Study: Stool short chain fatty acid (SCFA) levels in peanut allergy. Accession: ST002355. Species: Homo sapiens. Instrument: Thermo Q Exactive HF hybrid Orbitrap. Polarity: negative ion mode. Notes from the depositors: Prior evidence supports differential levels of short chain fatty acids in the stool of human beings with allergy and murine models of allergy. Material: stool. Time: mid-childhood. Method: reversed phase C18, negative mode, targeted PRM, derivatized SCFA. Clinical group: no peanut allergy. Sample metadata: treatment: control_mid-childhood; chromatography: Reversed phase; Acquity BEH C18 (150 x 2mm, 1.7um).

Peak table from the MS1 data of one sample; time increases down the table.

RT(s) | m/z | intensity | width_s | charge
241 | 165.0187 | 2.5e4 | 19 | -
241 | 172.0278 | 1.2e4 | 49 | -
243 | 406.8476 | 1.4e4 | 5 | -
243 | 358.8419 | 2.2e4 | 8 | -
243 | 310.8649 | 1.3e4 | 5 | -
243 | 258.8194 | 1.2e4 | 10 | -
243 | 474.8351 | 8.0e3 | 3 | -
244 | 388.8011 | 2.0e4 | 5 | -
244 | 194.9055 | 2.3e4 | 5 | -
244 | 258.8571 | 1.6e4 | 4 | -
244 | 186.8923 | 1.6e4 | 15 | -
245 | 150.9337 | 1.7e4 | 13 | -
245 | 253.8271 | 1.3e4 | 17 | -
245 | 198.8946 | 1.3e4 | 16 | -
245 | 264.9098 | 1.2e4 | 17 | -
245 | 268.8688 | 1.1e4 | 13 | -
245 | 277.9069 | 9.9e3 | 6 | -
245 | 174.8284 | 9.7e3 | 17 | -
245 | 176.9516 | 9.0e3 | 5 | -
245 | 348.8130 | 7.8e3 | 2 | -
245 | 171.9464 | 2.8e4 | 16 | -
245 | 294.8311 | 1.6e4 | 10 | -
245 | 195.9273 | 1.5e4 | 11 | -
245 | 342.8556 | 1.3e4 | 12 | -
245 | 320.8649 | 1.3e4 | 22 | -
245 | 186.9337 | 1.3e4 | 20 | -
245 | 256.8224 | 1.2e4 | 12 | -
245 | 161.9251 | 9.2e3 | 7 | -
245 | 218.8663 | 9.0e3 | 6 | -
245 | 161.8565 | 7.0e3 | 2 | -
245 | 190.9469 | 2.2e4 | 13 | -
245 | 233.8563 | 1.9e4 | 19 | -
245 | 216.8689 | 1.7e4 | 33 | -
245 | 332.9328 | 8.9e3 | 2 | -
245 | 232.8589 | 8.5e3 | 2 | -
246 | 314.8512 | 1.9e4 | 41 | -
246 | 266.8732 | 1.1e4 | 5 | -
246 | 357.8393 | 1.0e4 | 5 | -
246 | 288.8593 | 9.7e3 | 4 | -
246 | 237.9078 | 9.5e3 | 5 | -
246 | 150.9156 | 9.5e3 | 2 | -
246 | 301.8051 | 9.3e3 | 7 | -
246 | 241.0662 | 8.4e3 | 3 | -
246 | 161.9023 | 2.3e4 | 12 | -
246 | 166.8940 | 1.9e4 | 12 | -
246 | 265.8869 | 1.5e4 | 29 | -
246 | 242.8749 | 1.3e4 | 44 | -
246 | 249.0632 | 9.8e3 | 4 | -
246 | 254.8805 | 7.9e3 | 4 | -
246 | 234.9344 | 7.3e3 | 4 | -
246 | 332.8474 | 1.6e4 | 10 | -
246 | 340.8602 | 1.5e4 | 9 | -
246 | 220.8491 | 1.4e4 | 14 | -
246 | 366.8704 | 1.0e4 | 20 | -
246 | 311.8755 | 1.0e4 | 4 | -
246 | 323.8732 | 9.2e3 | 7 | -
246 | 311.8524 | 2.7e4 | 17 | -
246 | 330.8998 | 1.9e4 | 14 | -
246 | 172.8707 | 1.5e4 | 11 | -
246 | 280.8254 | 1.4e4 | 6 | -
246 | 220.9501 | 1.4e4 | 12 | -
246 | 191.8675 | 1.4e4 | 18 | -
246 | 208.8247 | 1.3e4 | 15 | -
246 | 227.9129 | 1.1e4 | 11 | -
246 | 305.9184 | 1.1e4 | 91 | -
246 | 488.8297 | 9.7e3 | 3 | -
246 | 203.8794 | 8.8e3 | 1 | -
246 | 162.9329 | 8.7e3 | 5 | -
246 | 287.9131 | 8.0e3 | 3 | -
246 | 375.8630 | 6.8e3 | 2 | -
247 | 198.8851 | 2.6e4 | 18 | -
247 | 281.0896 | 1.6e4 | 5 | -
247 | 236.8876 | 1.4e4 | 21 | -
247 | 234.9295 | 1.0e4 | 10 | -
247 | 325.8447 | 8.7e3 | 6 | -
247 | 175.9413 | 7.7e3 | 2 | -
247 | 233.9993 | 2.0e4 | 4 | -
247 | 357.8581 | 1.5e4 | 14 | -
247 | 175.8868 | 1.2e4 | 22 | -
247 | 211.9144 | 1.1e4 | 19 | -
247 | 244.9005 | 1.0e4 | 3 | -
247 | 259.8975 | 9.8e3 | 4 | -
247 | 359.8718 | 9.6e3 | 8 | -
247 | 177.9405 | 8.4e3 | 24 | -
247 | 308.8907 | 8.3e3 | 8 | -
247 | 322.8873 | 2.5e4 | 13 | -
247 | 161.8492 | 1.7e4 | 32 | -
247 | 200.8806 | 1.5e4 | 11 | -
247 | 318.8755 | 1.4e4 | 15 | -
247 | 290.8729 | 1.0e4 | 7 | -
247 | 306.8596 | 1.0e4 | 19 | -
247 | 264.9349 | 9.7e3 | 4 | -
247 | 253.9039 | 7.2e3 | 2 | -
247 | 206.8401 | 2.4e4 | 41 | -
247 | 233.0070 | 2.4e4 | 4 | -
247 | 230.9090 | 1.9e4 | 23 | -
247 | 195.9244 | 1.7e4 | 16 | -
247 | 299.9913 | 1.7e4 | 5 | -
247 | 161.1005 | 1.5e4 | 4 | -
247 | 319.8102 | 1.4e4 | 33 | -
247 | 387.8346 | 1.2e4 | 9 | -
247 | 278.8537 | 1.0e4 | 16 | -
247 | 390.8752 | 8.5e3 | 7 | -
247 | 316.8494 | 8.4e3 | 6 | -
247 | 257.8468 | 7.7e3 | 8 | -
248 | 352.8726 | 2.9e4 | 41 | -
248 | 264.8597 | 2.8e4 | 14 | -
248 | 209.9187 | 2.4e4 | 15 | -
248 | 213.8874 | 2.2e4 | 26 | -
248 | 299.8283 | 1.7e4 | 10 | -
248 | 181.8386 | 1.3e4 | 18 | -
248 | 416.8477 | 1.2e4 | 7 | -
248 | 242.8875 | 1.1e4 | 26 | -
248 | 353.8567 | 1.1e4 | 14 | -
248 | 191.0193 | 1.1e4 | 4 | -
248 | 291.8751 | 1.1e4 | 30 | -
248 | 154.8680 | 1.1e4 | 7 | -
248 | 185.8779 | 1.0e4 | 9 | -
248 | 297.8465 | 8.8e3 | 5 | -
248 | 272.9252 | 7.9e3 | 5 | -
248 | 169.9069 | 7.7e3 | 6 | -
248 | 176.8837 | 2.7e4 | 34 | -
248 | 377.8445 | 2.3e4 | 21 | -
248 | 255.8580 | 1.8e4 | 14 | -
248 | 358.8204 | 1.3e4 | 29 | -
248 | 340.8550 | 1.0e4 | 2 | -
248 | 248.9002 | 9.3e3 | 6 | -
248 | 227.9669 | 7.9e3 | 10 | -
248 | 199.0470 | 6.7e3 | 3 | -
248 | 161.9130 | 1.8e4 | 31 | -
248 | 255.8821 | 8.3e3 | 3 | -
248 | 156.8651 | 6.6e3 | 2 | -
248 | 264.8896 | 6.2e3 | 3 | -
249 | 160.9172 | 8.4e3 | 2 | -
249 | 379.8216 | 1.6e4 | 24 | -
249 | 379.8401 | 1.1e4 | 7 | -
249 | 183.9128 | 1.0e4 | 10 | -
249 | 445.8323 | 1.0e4 | 14 | -
249 | 211.9181 | 1.6e4 | 13 | -
249 | 254.8804 | 8.3e3 | 3 | -
249 | 210.9403 | 8.0e3 | 3 | -
250 | 200.8898 | 1.2e4 | 20 | -
250 | 194.9328 | 1.1e4 | 22 | -
250 | 262.8927 | 9.7e3 | 28 | -
250 | 266.9243 | 8.8e3 | 10 | -
250 | 216.9094 | 8.2e3 | 3 | -
250 | 327.8440 | 6.5e3 | 2 | -
250 | 205.8921 | 6.3e3 | 1 | -
250 | 251.8225 | 2.6e4 | 35 | -
250 | 223.8481 | 1.7e4 | 26 | -
250 | 193.9264 | 1.7e4 | 22 | -
250 | 207.9841 | 1.6e4 | 10 | -
250 | 267.8874 | 1.5e4 | 20 | -
250 | 320.8915 | 1.4e4 | 34 | -
250 | 217.8838 | 1.4e4 | 12 | -
250 | 208.8400 | 1.2e4 | 26 | -
250 | 236.8577 | 1.0e4 | 14 | -
250 | 160.9175 | 9.9e3 | 4 | -
250 | 253.8196 | 9.2e3 | 20 | -
250 | 199.8508 | 8.4e3 | 7 | -
250 | 174.9964 | 7.8e3 | 1 | -
250 | 255.8617 | 7.4e3 | 1 | -
250 | 196.8529 | 7.1e3 | 2 | -
250 | 236.8780 | 2.7e4 | 33 | -
250 | 208.8370 | 2.3e4 | 57 | -
250 | 266.8732 | 1.7e4 | 3 | -
250 | 252.8840 | 1.5e4 | 19 | -
250 | 314.8746 | 1.4e4 | 20 | -
250 | 324.8828 | 1.1e4 | 19 | -
250 | 321.9121 | 1.1e4 | 44 | -
250 | 355.8941 | 8.2e3 | 3 | -
250 | 345.8648 | 7.7e3 | 3 | -
250 | 197.8852 | 6.5e3 | 3 | -
250 | 231.8539 | 1.5e4 | 30 | -
250 | 375.8630 | 7.7e3 | 3 | -
250 | 205.0293 | 6.9e3 | 2 | -
251 | 181.9315 | 1.1e4 | 8 | -
251 | 202.9288 | 8.7e3 | 2 | -
251 | 363.8700 | 7.8e3 | 4 | -
251 | 259.8564 | 2.3e4 | 44 | -
251 | 378.7793 | 1.3e4 | 23 | -
251 | 392.8471 | 1.3e4 | 23 | -
251 | 154.8973 | 1.3e4 | 8 | -
251 | 214.8593 | 1.1e4 | 20 | -
251 | 200.9330 | 8.1e3 | 3 | -
251 | 174.9147 | 7.0e3 | 2 | -
251 | 235.8613 | 2.2e4 | 3 | -
251 | 317.9456 | 1.3e4 | 35 | -
251 | 234.8561 | 6.9e3 | 4 | -
251 | 212.9108 | 8.7e3 | 12 | -
251 | 248.9190 | 8.5e3 | 30 | -
251 | 259.8975 | 8.3e3 | 7 | -
251 | 307.9169 | 6.8e3 | 3 | -
252 | 291.8656 | 2.5e4 | 41 | -
252 | 269.9264 | 1.3e4 | 33 | -
252 | 169.9069 | 1.0e4 | 18 | -
252 | 251.8819 | 8.1e3 | 4 | -
252 | 263.8498 | 7.9e3 | 2 | -
252 | 194.9269 | 1.3e4 | 3 | -
252 | 172.8315 | 8.3e3 | 8 | -
252 | 196.0725 | 8.3e3 | 2 | -
252 | 233.9362 | 7.9e3 | 3 | -
252 | 272.9215 | 1.3e4 | 36 | -
252 | 203.8794 | 8.0e3 | 6 | -
253 | 235.8637 | 1.5e4 | 1 | -
253 | 194.8554 | 1.3e4 | 41 | -
253 | 211.0471 | 8.2e3 | 4 | -
253 | 369.8617 | 8.1e3 | 9 | -
253 | 173.0226 | 6.5e3 | 2 | -
253 | 163.9407 | 2.5e4 | 30 | -
253 | 235.9898 | 2.4e4 | 5 | -
253 | 206.8430 | 1.4e4 | 33 | -
253 | 359.8533 | 1.1e4 | 26 | -
253 | 199.9360 | 8.6e3 | 3 | -
253 | 276.9225 | 7.8e3 | 4 | -
253 | 225.8462 | 7.7e3 | 3 | -
253 | 187.8607 | 7.4e3 | 4 | -
253 | 223.9023 | 2.5e4 | 10 | -
253 | 179.8919 | 1.7e4 | 22 | -
253 | 337.8896 | 1.5e4 | 36 | -
253 | 243.9265 | 1.3e4 | 34 | -
253 | 215.9048 | 1.3e4 | 28 | -
253 | 294.9863 | 8.9e3 | 40 | -
253 | 259.9099 | 8.0e3 | 5 | -
253 | 287.9166 | 7.6e3 | 3 | -
253 | 210.8341 | 7.2e3 | 1 | -
253 | 207.8894 | 7.1e3 | 3 | -
254 | 283.9137 | 2.9e4 | 98 | -
254 | 174.8634 | 1.1e4 | 10 | -
254 | 233.9108 | 8.4e3 | 7 | -
254 | 197.0429 | 8.0e3 | 10 | -
254 | 181.9468 | 7.1e3 | 4 | -
254 | 321.9041 | 2.0e4 | 39 | -
254 | 193.8153 | 1.7e4 | 18 | -
254 | 424.8191 | 1.7e4 | 58 | -
254 | 211.9080 | 8.2e3 | 8 | -
254 | 416.8476 | 8.1e3 | 5 | -
254 | 200.9330 | 6.1e3 | 3 | -
254 | 161.9251 | 9.7e3 | 12 | -
254 | 154.8680 | 9.0e3 | 2 | -
254 | 297.8465 | 8.8e3 | 2 | -
254 | 166.9073 | 8.5e3 | 4 | -
254 | 197.8852 | 7.0e3 | 6 | -
255 | 219.9312 | 1.3e4 | 43 | -
255 | 191.0194 | 1.1e4 | 8 | -
255 | 291.8842 | 1.7e4 | 24 | -
255 | 410.8133 | 1.0e4 | 47 | -
255 | 202.9288 | 9.2e3 | 5 | -
255 | 323.9012 | 8.9e3 | 32 | -
255 | 249.9641 | 7.2e3 | 2 | -
255 | 363.8701 | 7.1e3 | 5 | -
255 | 162.9329 | 6.1e3 | 2 | -
255 | 325.9017 | 2.2e4 | 34 | -
255 | 406.2581 | 1.5e4 | 3 | -
255 | 332.9328 | 9.1e3 | 6 | -
255 | 267.9533 | 7.7e3 | 12 | -
255 | 188.9072 | 7.5e3 | 5 | -
255 | 201.9059 | 2.4e4 | 29 | -
255 | 223.9022 | 2.3e4 | 2 | -
255 | 403.8792 | 1.4e4 | 35 | -
255 | 150.8888 | 7.9e3 | 9 | -
256 | 226.8979 | 1.2e4 | 47 | -
256 | 283.9546 | 8.8e3 | 6 | -
256 | 240.8710 | 7.5e3 | 2 | -
256 | 153.0299 | 7.2e3 | 2 | -
256 | 293.8854 | 2.9e4 | 67 | -
256 | 319.1166 | 1.1e4 | 6 | -
256 | 160.9168 | 9.4e3 | 5 | -
256 | 209.9293 | 9.2e3 | 16 | -
256 | 217.9019 | 7.9e3 | 5 | -
256 | 287.9132 | 6.6e3 | 2 | -
256 | 237.9077 | 9.3e3 | 7 | -
256 | 316.8494 | 9.1e3 | 5 | -
256 | 181.9315 | 8.6e3 | 4 | -
256 | 154.0139 | 7.9e3 | 4 | -
256 | 174.9146 | 7.5e3 | 6 | -
256 | 173.9959 | 6.5e3 | 2 | -
256 | 301.9348 | 1.1e4 | 41 | -
256 | 175.9413 | 8.7e3 | 13 | -
256 | 308.8907 | 7.5e3 | 2 | -
256 | 276.8799 | 7.0e3 | 2 | -
256 | 272.9253 | 6.8e3 | 2 | -
256 | 200.9193 | 6.5e3 | 4 | -
257 | 307.8911 | 1.6e4 | 40 | -
257 | 154.8976 | 8.4e3 | 4 | -
257 | 207.7835 | 6.2e3 | 3 | -
257 | 160.9822 | 6.0e3 | 2 | -
257 | 216.8718 | 1.6e4 | 37 | -
257 | 345.8649 | 8.5e3 | 55 | -
257 | 390.8751 | 7.7e3 | 6 | -
257 | 263.8559 | 1.1e4 | 47 | -
257 | 194.0569 | 8.9e3 | 5 | -
257 | 297.8465 | 7.8e3 | 2 | -
257 | 216.9094 | 7.3e3 | 11 | -
258 | 251.8819 | 8.4e3 | 3 | -
258 | 269.9821 | 6.5e3 | 33 | -
258 | 202.9972 | 5.7e3 | 3 | -
258 | 218.9823 | 1.3e4 | 44 | -
258 | 218.8689 | 1.0e4 | 27 | -
258 | 256.9211 | 6.7e3 | 2 | -
258 | 244.9005 | 6.6e3 | 2 | -
258 | 235.9910 | 2.4e4 | 3 | -
258 | 301.9188 | 2.3e4 | 98 | -
258 | 207.9848 | 1.5e4 | 3 | -
258 | 231.8714 | 9.8e3 | 4 | -
258 | 160.9175 | 9.1e3 | 3 | -
258 | 185.8779 | 7.7e3 | 6 | -
258 | 301.8051 | 7.5e3 | 3 | -
258 | 319.8882 | 6.4e3 | 3 | -
258 | 159.9812 | 1.2e4 | 60 | -
258 | 327.8600 | 8.1e3 | 4 | -
258 | 185.0064 | 7.0e3 | 5 | -
259 | 292.9094 | 1.4e4 | 40 | -
259 | 346.8025 | 8.1e3 | 5 | -
259 | 196.0725 | 7.8e3 | 10 | -
259 | 369.9064 | 7.8e3 | 9 | -
259 | 214.8923 | 6.6e3 | 1 | -
259 | 235.8619 | 2.5e4 | 2 | -
259 | 237.9249 | 1.5e4 | 56 | -
259 | 198.9221 | 1.2e4 | 10 | -
259 | 200.9330 | 7.2e3 | 8 | -
259 | 261.8802 | 7.1e3 | 4 | -
259 | 205.7874 | 6.6e3 | 6 | -
259 | 309.8800 | 2.1e4 | 38 | -
259 | 420.8604 | 1.2e4 | 36 | -
259 | 194.9269 | 1.1e4 | 26 | -
259 | 358.8109 | 9.2e3 | 23 | -
259 | 249.9642 | 8.1e3 | 6 | -
259 | 288.9370 | 7.4e3 | 7 | -
259 | 297.8466 | 6.5e3 | 1 | -
259 | 150.9157 | 6.0e3 | 1 | -
259 | 281.0897 | 1.8e4 | 4 | -
259 | 171.0270 | 7.6e3 | 5 | -
259 | 185.0816 | 6.7e3 | 7 | -
259 | 210.8341 | 6.6e3 | 5 | -
260 | 416.8477 | 9.5e3 | 15 | -
260 | 228.9030 | 7.0e3 | 10 | -
260 | 203.8794 | 6.1e3 | 5 | -
260 | 191.0194 | 1.1e4 | 2 | -
260 | 283.9298 | 1.0e4 | 51 | -
260 | 359.8719 | 8.7e3 | 6 | -
260 | 341.9062 | 8.4e3 | 17 | -
260 | 256.8222 | 7.9e3 | 2 | -
260 | 276.9225 | 7.9e3 | 12 | -
260 | 174.9967 | 7.2e3 | 9 | -
260 | 273.8851 | 7.1e3 | 4 | -
260 | 211.9080 | 5.9e3 | 2 | -
260 | 235.9906 | 2.4e4 | 3 | -
260 | 207.9842 | 1.5e4 | 3 | -
260 | 295.8823 | 1.2e4 | 57 | -
260 | 223.9181 | 9.9e3 | 29 | -
260 | 340.8602 | 8.0e3 | 2 | -
260 | 387.8347 | 7.9e3 | 5 | -
260 | 308.8906 | 7.4e3 | 5 | -
260 | 205.8921 | 5.9e3 | 1 | -
261 | 253.8790 | 7.9e3 | 3 | -
261 | 160.9174 | 7.7e3 | 2 | -
261 | 156.9869 | 7.2e3 | 7 | -
261 | 159.1020 | 6.8e3 | 2 | -
261 | 297.9012 | 6.8e3 | 1 | -
261 | 168.0297 | 6.2e3 | 4 | -
261 | 153.9326 | 2.5e4 | 99 | -
261 | 226.9008 | 1.6e4 | 54 | -
261 | 239.8873 | 1.1e4 | 38 | -
261 | 237.8977 | 1.0e4 | 12 | -
261 | 240.8710 | 9.5e3 | 11 | -
261 | 172.8315 | 7.9e3 | 4 | -
261 | 342.8439 | 7.7e3 | 19 | -
261 | 211.9924 | 7.6e3 | 2 | -
261 | 273.0174 | 6.1e3 | 3 | -
261 | 163.0240 | 5.7e3 | 3 | -
261 | 223.9022 | 2.6e4 | 8 | -
261 | 255.9514 | 6.5e3 | 2 | -
261 | 282.9541 | 2.5e4 | 65 | -
261 | 289.0243 | 8.1e3 | 3 | -
261 | 299.8418 | 7.3e3 | 4 | -
261 | 196.8525 | 6.3e3 | 2 | -
261 | 155.8734 | 6.2e3 | 4 | -
261 | 243.8785 | 5.9e3 | 3 | -
262 | 309.8706 | 2.9e4 | 46 | -
262 | 235.9625 | 1.2e4 | 28 | -
262 | 256.8899 | 8.0e3 | 7 | -
262 | 174.9147 | 7.5e3 | 15 | -
262 | 379.8401 | 6.8e3 | 3 | -
262 | 210.8341 | 6.4e3 | 3 | -
262 | 175.9682 | 9.8e3 | 49 | -
262 | 259.9342 | 9.6e3 | 28 | -
262 | 154.8972 | 9.6e3 | 2 | -
262 | 287.9131 | 8.3e3 | 5 | -
262 | 297.8466 | 7.1e3 | 2 | -
262 | 162.9330 | 7.1e3 | 9 | -
262 | 194.9462 | 6.9e3 | 2 | -
262 | 350.8590 | 2.5e4 | 64 | -
262 | 399.9206 | 1.6e4 | 47 | -
262 | 247.8851 | 1.0e4 | 6 | -
262 | 173.9959 | 7.3e3 | 5 | -
262 | 372.9043 | 6.7e3 | 2 | -
262 | 304.9178 | 1.5e4 | 25 | -
262 | 351.9014 | 7.1e3 | 3 | -
262 | 267.0103 | 6.8e3 | 2 | -
